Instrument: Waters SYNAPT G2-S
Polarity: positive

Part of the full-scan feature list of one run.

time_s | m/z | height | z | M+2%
718 | 899.784 | 6.7e2 | 1 | -
718 | 663.453 | 5.2e2 | - | -
718 | 741.523 | 4.4e2 | - | -
718 | 819.621 | 3.9e2 | - | -
718 | 506.186 | 3.3e2 | - | -
719 | 705.506 | 7.5e2 | - | -
719 | 761.606 | 6.5e2 | - | -
719 | 785.573 | 6.1e2 | - | -
719 | 870.713 | 4.3e2 | - | -
719 | 727.535 | 3.9e2 | - | -
719 | 828.651 | 3.7e2 | - | -
719 | 779.579 | 3.4e2 | - | -
720 | 804.551 | 1.2e3 | - | -
720 | 823.757 | 7.2e2 | - | -
720 | 765.566 | 5.4e2 | - | -
720 | 776.625 | 5.2e2 | - | -
720 | 846.751 | 4.8e2 | - | -
720 | 825.693 | 4.6e2 | 1 | -
720 | 442.300 | 4.1e2 | - | -
720 | 484.254 | 3.7e2 | - | -
720 | 868.686 | 3.7e2 | - | -
720 | 853.731 | 3.6e2 | - | -
720 | 805.654 | 3.4e2 | - | -
720 | 814.683 | 3.3e2 | - | -
721 | 304.300 | 8.0e2 | - | -
721 | 841.662 | 7.1e2 | - | -
721 | 327.250 | 5.0e2 | - | -
721 | 893.700 | 4.6e2 | - | -
721 | 850.780 | 4.6e2 | - | -
721 | 842.713 | 4.3e2 | - | -
721 | 705.496 | 3.8e2 | - | -
721 | 740.528 | 3.8e2 | - | -
721 | 922.727 | 3.7e2 | - | -
721 | 228.204 | 3.6e2 | - | -
721 | 944.736 | 3.3e2 | - | -
722 | 301.075 | 4.3e2 | - | -
722 | 774.607 | 4.1e2 | - | -
722 | 778.580 | 3.8e2 | - | -
722 | 816.713 | 3.6e2 | - | -
722 | 867.676 | 3.5e2 | - | -
722 | 683.514 | 3.4e2 | - | -
722 | 884.721 | 3.3e2 | - | -
722 | 745.593 | 3.3e2 | - | -
723 | 719.521 | 1.1e3 | 1 | -
723 | 577.334 | 7.3e2 | - | -
723 | 832.676 | 6.6e2 | - | -
723 | 765.555 | 6.5e2 | - | -
723 | 811.582 | 5.3e2 | 1 | -
723 | 895.722 | 5.3e2 | - | -
723 | 896.714 | 4.4e2 | - | -
723 | 862.791 | 3.8e2 | - | -
723 | 830.679 | 3.7e2 | - | -
724 | 626.659 | 4.2e3 | 1 | 14
724 | 751.568 | 1.2e3 | 2 | -
724 | 793.589 | 6.2e2 | - | -
724 | 667.454 | 5.6e2 | - | -
724 | 801.630 | 5.5e2 | - | -
724 | 776.541 | 5.1e2 | - | -
724 | 689.491 | 4.4e2 | - | -
724 | 550.416 | 4.4e2 | - | -
724 | 682.562 | 4.2e2 | - | -
724 | 853.726 | 3.9e2 | - | -
724 | 908.698 | 3.9e2 | - | -
725 | 649.479 | 1.4e3 | 1 | -
725 | 489.209 | 8.0e2 | - | -
725 | 842.669 | 6.9e2 | - | -
725 | 775.619 | 5.8e2 | - | -
725 | 771.557 | 4.5e2 | - | -
725 | 189.113 | 3.7e2 | - | -
725 | 335.126 | 3.4e2 | - | -
726 | 783.726 | 4.7e2 | - | -
726 | 733.518 | 4.2e2 | - | -
726 | 828.710 | 4.1e2 | - | -
726 | 696.591 | 3.8e2 | - | -
726 | 775.611 | 3.5e2 | - | -
728 | 806.568 | 1.9e3 | 1 | -
728 | 779.575 | 9.8e2 | - | -
728 | 789.635 | 9.3e2 | 1 | -
728 | 898.776 | 8.2e2 | - | -
728 | 820.735 | 7.5e2 | - | -
728 | 815.708 | 7.2e2 | - | -
728 | 395.206 | 7.0e2 | - | -
728 | 533.309 | 6.5e2 | - | -
728 | 903.734 | 5.4e2 | - | -
728 | 834.755 | 5.4e2 | - | -
728 | 816.649 | 5.3e2 | - | -
728 | 894.695 | 4.4e2 | - | -
728 | 819.672 | 4.4e2 | - | -
728 | 628.552 | 4.2e2 | - | -
728 | 883.698 | 4.2e2 | - | -
728 | 638.398 | 4.0e2 | - | -
728 | 792.712 | 3.8e2 | - | -
728 | 856.727 | 3.7e2 | - | -
728 | 735.546 | 3.6e2 | - | -
728 | 686.555 | 3.4e2 | - | -
728 | 901.806 | 3.4e2 | - | -
729 | 857.698 | 1.1e3 | 1 | 40
729 | 751.575 | 1.1e3 | - | -
729 | 782.601 | 8.9e2 | - | -
729 | 756.550 | 7.7e2 | 1 | -
